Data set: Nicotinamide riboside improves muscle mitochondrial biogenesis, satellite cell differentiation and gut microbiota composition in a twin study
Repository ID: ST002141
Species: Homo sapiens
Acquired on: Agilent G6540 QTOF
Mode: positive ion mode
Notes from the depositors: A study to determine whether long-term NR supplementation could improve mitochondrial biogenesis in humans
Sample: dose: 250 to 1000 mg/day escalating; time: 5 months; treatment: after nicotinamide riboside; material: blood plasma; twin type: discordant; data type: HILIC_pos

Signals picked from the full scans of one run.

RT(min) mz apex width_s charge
8.14 448.834 2.4e3 5 -
8.15 167.013 1.0e4 9 1
8.15 125.986 9.0e3 9 1
8.15 214.918 5.0e3 6 -
8.39 420.007 4.6e3 4 1
10.29 392.288 2.3e3 117 -
10.51 436.342 2.8e3 89 -
10.62 391.284 7.2e3 130 -
10.64 383.399 2.5e3 47 -
10.66 192.138 3.8e3 149 -
10.69 663.454 6.5e3 5 1
10.69 537.536 2.7e3 6 1
10.70 780.634 2.4e3 7 1
10.70 565.567 2.3e3 6 1
11.07 604.385 2.3e4 20 1
11.83 336.321 3.1e3 4 -
12.44 604.384 2.3e4 3 1
